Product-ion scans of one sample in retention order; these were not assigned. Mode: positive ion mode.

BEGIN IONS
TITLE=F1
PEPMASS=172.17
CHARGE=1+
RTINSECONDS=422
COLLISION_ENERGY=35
125.87 7
129.99 7
130.91 100
135.91 8
154.02 9
159.92 3
END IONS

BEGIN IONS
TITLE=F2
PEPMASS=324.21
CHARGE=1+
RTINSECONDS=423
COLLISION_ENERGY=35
212.23 2
213.11 3
268.16 31
269.16 100
307.30 3
END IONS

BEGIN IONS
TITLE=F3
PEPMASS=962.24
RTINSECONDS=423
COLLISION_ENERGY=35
452.64 39
457.10 100
562.33 72
594.84 18
666.76 22
917.93 77
END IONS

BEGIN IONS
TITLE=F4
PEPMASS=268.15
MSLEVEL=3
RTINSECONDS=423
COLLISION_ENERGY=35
166.16 3
212.14 100
252.05 8
END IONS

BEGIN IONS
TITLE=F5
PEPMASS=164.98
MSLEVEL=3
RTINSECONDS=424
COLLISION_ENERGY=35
128.87 15
136.84 3
146.92 100
END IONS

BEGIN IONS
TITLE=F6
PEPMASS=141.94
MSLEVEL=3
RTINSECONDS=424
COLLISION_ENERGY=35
97.81 100
113.86 8
END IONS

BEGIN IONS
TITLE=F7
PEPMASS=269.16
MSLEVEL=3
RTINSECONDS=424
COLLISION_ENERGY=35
120.06 3
212.20 21
213.13 100
253.07 8
END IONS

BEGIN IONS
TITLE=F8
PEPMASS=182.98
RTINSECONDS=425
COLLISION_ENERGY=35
128.82 4
141.85 84
146.26 9
146.91 45
165.01 100
END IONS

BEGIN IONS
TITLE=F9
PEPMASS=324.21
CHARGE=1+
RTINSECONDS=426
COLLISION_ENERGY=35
212.99 3
268.12 27
269.23 100
END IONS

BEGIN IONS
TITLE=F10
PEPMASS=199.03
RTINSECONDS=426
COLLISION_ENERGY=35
66.99 10
69.06 15
71.97 6
78.86 9
80.78 14
83.00 18
96.75 13
97.65 7
110.87 15
120.87 18
122.29 7
135.03 7
155.23 15
157.85 100
162.92 24
170.95 6
180.09 16
181.10 59
END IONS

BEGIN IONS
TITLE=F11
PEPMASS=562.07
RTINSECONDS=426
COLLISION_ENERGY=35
515.93 23
520.56 30
533.79 6
538.16 61
541.12 100
544.23 28
END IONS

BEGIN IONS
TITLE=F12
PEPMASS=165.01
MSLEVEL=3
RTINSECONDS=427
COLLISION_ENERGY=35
107.18 4
111.19 3
128.37 4
128.99 32
146.92 100
END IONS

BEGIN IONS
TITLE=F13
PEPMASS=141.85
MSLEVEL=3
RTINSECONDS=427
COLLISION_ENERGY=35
97.95 100
113.95 4
END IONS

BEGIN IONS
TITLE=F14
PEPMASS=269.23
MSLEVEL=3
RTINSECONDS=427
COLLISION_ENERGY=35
212.06 27
213.04 100
253.15 5
END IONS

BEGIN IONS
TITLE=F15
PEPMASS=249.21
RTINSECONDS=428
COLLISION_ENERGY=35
114.86 37
116.91 9
172.93 100
174.94 10
203.12 3
231.07 9
END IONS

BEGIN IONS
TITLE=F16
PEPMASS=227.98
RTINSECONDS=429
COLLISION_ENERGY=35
186.84 100
210.12 3
END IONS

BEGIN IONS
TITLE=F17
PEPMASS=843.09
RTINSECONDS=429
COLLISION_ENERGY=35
490.69 11
491.93 10
722.50 30
755.64 9
824.40 100
825.58 48
END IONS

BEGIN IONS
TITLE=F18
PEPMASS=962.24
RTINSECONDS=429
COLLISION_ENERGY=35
568.07 100
644.78 47
END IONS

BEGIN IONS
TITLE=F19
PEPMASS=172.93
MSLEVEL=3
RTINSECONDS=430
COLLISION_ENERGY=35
115.26 100
116.67 80
END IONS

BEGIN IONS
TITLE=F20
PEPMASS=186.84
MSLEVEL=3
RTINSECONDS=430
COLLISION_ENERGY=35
96.88 13
114.74 32
124.76 54
128.88 4
142.82 42
145.86 100
163.97 15
167.03 2
168.89 10
END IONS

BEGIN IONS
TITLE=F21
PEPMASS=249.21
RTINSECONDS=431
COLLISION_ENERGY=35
100.45 10
114.87 63
116.96 40
132.90 8
147.38 29
172.97 100
175.05 23
230.97 26
END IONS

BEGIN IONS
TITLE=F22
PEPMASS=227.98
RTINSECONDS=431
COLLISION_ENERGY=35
186.96 100
210.08 2
END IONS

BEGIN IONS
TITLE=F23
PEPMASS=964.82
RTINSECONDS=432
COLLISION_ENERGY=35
762.13 21
840.14 43
918.34 100
END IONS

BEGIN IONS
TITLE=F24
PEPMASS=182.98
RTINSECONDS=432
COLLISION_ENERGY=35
128.99 11
141.83 74
146.92 50
164.97 100
END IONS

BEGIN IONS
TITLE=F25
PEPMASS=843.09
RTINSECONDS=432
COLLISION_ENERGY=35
528.90 7
796.95 34
798.75 100
END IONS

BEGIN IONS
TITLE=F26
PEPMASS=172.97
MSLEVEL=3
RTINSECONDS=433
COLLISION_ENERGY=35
114.77 100
116.93 45
END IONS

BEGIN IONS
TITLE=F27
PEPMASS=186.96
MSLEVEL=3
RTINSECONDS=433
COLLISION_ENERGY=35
114.75 56
124.93 44
142.89 43
145.81 100
163.87 8
END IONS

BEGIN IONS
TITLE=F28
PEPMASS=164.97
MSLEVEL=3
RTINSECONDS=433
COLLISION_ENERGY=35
129.02 20
137.09 6
146.97 100
END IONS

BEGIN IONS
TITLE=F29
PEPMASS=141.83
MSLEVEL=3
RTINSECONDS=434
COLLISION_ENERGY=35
97.81 100
113.90 8
END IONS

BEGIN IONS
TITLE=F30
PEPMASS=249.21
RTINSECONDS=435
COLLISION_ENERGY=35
100.71 8
114.75 24
116.81 6
133.03 3
172.96 100
174.91 7
192.96 4
202.86 4
217.94 2
231.08 8
END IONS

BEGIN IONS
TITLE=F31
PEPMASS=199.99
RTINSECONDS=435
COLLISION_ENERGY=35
153.65 2
158.92 100
164.18 4
182.08 3
END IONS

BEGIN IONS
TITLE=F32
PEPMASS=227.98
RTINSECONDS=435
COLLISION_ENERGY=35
186.29 3
186.95 100
191.30 3
200.23 2
209.23 3
210.51 4
END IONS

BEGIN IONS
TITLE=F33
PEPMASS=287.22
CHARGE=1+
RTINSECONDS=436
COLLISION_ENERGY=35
83.03 8
158.91 19
174.86 16
181.67 13
198.98 58
213.21 13
214.16 18
222.91 14
224.90 25
229.02 17
230.93 14
241.07 14
245.13 15
250.87 64
257.66 14
259.43 14
269.18 100
270.31 9
END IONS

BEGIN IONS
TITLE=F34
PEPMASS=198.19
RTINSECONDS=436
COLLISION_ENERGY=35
68.87 64
83.11 54
85.09 7
92.81 12
96.75 30
110.09 80
110.96 41
114.15 59
121.03 26
125.06 10
150.98 47
156.85 100
179.99 35
181.18 84
END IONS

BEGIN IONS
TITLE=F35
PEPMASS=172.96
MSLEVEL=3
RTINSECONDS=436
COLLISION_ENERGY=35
59.11 10
114.61 27
116.84 100
END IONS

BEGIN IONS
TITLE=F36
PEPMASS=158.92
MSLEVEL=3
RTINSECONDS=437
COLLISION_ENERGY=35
96.78 100
113.00 3
114.12 3
114.73 16
129.02 3
140.74 5
145.80 3
END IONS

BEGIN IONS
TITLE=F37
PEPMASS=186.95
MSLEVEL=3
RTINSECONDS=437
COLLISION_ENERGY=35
96.84 27
114.91 27
124.91 50
135.98 2
142.93 46
145.93 100
163.96 5
179.49 8
END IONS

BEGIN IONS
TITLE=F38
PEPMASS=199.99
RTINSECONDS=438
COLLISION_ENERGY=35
75.52 9
155.02 2
155.99 3
158.94 100
191.02 4
END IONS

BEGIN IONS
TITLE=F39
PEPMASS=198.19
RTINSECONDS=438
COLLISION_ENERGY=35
70.90 36
82.90 92
85.84 19
92.88 65
94.91 25
96.97 96
106.94 30
110.97 20
114.17 49
121.01 62
127.96 43
138.04 25
139.15 31
153.79 25
156.38 46
157.00 100
180.09 59
181.11 16
END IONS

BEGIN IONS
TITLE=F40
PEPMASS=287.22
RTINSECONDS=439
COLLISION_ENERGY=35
124.99 13
175.02 32
177.19 47
185.15 15
189.01 25
198.87 61
200.23 11
218.15 8
222.90 9
225.08 19
242.78 8
245.69 29
247.09 11
257.72 20
258.98 62
263.08 13
269.22 100
270.11 15
END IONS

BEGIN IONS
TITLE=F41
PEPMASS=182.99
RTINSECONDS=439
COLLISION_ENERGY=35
128.96 9
141.85 80
146.88 53
159.75 3
165.00 100
END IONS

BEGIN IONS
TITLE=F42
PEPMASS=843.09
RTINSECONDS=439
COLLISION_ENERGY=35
530.65 27
771.00 100
END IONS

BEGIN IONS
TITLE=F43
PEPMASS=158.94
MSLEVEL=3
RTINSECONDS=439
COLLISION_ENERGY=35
96.86 100
100.88 3
113.03 3
114.91 43
END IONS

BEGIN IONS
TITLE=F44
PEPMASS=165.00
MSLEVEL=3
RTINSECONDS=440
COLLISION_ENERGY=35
98.99 3
111.02 2
128.94 66
137.05 4
146.37 4
146.97 100
END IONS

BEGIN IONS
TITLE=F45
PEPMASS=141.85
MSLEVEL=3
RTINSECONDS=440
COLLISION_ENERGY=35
97.89 100
END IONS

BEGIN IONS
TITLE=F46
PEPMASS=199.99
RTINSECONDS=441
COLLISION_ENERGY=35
158.89 100
176.82 3
182.08 3
183.04 5
END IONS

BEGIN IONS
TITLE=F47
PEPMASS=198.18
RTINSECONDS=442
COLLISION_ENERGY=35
68.98 23
78.86 14
82.92 68
85.93 17
92.86 29
96.94 100
99.88 24
107.07 37
110.96 33
114.07 22
121.15 58
125.21 15
128.14 17
135.04 22
142.24 12
156.83 71
169.88 14
179.97 77
END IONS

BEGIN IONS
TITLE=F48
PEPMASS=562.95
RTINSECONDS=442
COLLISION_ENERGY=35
403.90 45
499.56 43
503.34 57
516.83 53
525.33 71
535.70 32
545.23 76
562.79 100
END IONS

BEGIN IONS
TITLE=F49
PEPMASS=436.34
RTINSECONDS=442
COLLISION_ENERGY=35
260.86 12
274.97 3
278.89 7
296.87 14
374.09 8
391.13 100
412.76 7
END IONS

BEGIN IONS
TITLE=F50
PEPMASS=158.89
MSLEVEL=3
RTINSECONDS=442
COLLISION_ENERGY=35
96.90 100
112.92 9
114.77 27
117.73 23
128.88 27
END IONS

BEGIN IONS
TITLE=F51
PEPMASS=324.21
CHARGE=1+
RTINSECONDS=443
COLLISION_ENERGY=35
212.15 3
268.18 100
END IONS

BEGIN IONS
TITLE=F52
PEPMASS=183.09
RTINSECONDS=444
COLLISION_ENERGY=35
68.86 4
110.89 4
129.02 15
141.90 78
146.92 44
164.96 100
END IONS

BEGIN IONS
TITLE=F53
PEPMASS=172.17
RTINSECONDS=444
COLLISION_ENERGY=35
89.79 5
130.91 100
148.66 3
154.09 20
END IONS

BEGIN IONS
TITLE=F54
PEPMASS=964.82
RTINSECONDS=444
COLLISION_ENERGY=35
324.71 45
812.30 46
892.72 25
906.01 100
END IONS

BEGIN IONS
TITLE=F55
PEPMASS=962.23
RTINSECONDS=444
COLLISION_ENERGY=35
384.15 53
491.61 100
926.83 65
943.53 12
END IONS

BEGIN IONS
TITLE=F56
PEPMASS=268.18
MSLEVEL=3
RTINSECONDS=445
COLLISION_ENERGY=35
183.95 3
212.01 100
252.18 11
END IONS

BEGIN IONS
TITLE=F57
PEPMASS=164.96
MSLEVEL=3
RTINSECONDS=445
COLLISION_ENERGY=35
69.07 5
87.12 4
98.92 2
110.82 7
128.78 64
137.04 19
145.38 4
147.04 100
END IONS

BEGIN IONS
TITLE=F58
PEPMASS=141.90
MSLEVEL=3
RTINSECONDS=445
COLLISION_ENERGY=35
97.85 100
113.77 4
END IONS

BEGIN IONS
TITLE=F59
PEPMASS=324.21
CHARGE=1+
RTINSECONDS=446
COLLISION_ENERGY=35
268.20 100
END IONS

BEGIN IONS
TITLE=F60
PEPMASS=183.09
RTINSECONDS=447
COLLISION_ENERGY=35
128.95 8
141.84 51
146.91 35
164.90 100
END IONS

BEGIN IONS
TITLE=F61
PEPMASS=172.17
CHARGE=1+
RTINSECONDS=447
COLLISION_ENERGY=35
112.71 4
130.88 100
141.91 2
143.99 3
153.90 19
END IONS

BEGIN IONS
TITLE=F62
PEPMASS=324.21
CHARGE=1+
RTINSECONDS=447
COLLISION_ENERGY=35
212.63 4
268.17 17
269.24 100
283.72 3
END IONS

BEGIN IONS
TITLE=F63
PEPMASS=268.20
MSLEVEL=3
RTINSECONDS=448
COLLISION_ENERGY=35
212.03 100
252.19 7
END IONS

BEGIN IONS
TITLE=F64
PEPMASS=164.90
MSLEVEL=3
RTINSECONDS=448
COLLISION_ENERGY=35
68.67 3
111.01 3
129.01 18
146.89 100
160.44 4
END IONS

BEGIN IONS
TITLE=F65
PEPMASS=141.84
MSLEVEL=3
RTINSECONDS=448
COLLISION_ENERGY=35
97.80 100
114.05 4
END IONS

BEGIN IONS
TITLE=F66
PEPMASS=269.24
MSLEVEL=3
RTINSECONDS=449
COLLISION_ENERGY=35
212.14 21
213.11 100
253.28 14
END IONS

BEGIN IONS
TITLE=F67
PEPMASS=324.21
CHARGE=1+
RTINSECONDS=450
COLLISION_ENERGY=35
268.19 100
END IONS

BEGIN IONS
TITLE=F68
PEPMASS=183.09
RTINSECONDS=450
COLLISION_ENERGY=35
128.92 9
141.89 56
146.87 46
164.91 100
END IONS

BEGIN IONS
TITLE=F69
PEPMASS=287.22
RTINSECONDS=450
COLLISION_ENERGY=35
110.61 35
124.76 15
132.89 73
162.91 17
213.10 63
225.15 27
229.10 100
231.09 37
241.07 65
246.41 28
249.37 14
251.23 97
263.89 62
269.15 76
270.06 20
END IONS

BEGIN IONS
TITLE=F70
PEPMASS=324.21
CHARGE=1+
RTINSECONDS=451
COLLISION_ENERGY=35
268.11 29
269.20 100
END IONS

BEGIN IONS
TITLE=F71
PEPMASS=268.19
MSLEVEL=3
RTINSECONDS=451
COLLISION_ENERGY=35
212.05 100
252.18 8
END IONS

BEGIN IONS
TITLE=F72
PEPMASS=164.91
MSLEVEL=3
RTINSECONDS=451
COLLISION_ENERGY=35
84.81 5
110.97 2
128.76 24
145.86 4
146.86 100
END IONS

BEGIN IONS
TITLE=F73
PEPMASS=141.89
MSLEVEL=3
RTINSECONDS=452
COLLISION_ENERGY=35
97.85 100
113.86 5
END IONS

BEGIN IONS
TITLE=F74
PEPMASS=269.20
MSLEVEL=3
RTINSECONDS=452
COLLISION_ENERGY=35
121.06 6
185.06 3
212.02 36
213.18 100
253.08 12
END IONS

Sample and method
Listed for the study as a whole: food metagenome, blank sample
Instrument: LTQ-FT (Thermo Fisher Scientific)
Sample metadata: food: Pork hum; organism: food metagenome
Title: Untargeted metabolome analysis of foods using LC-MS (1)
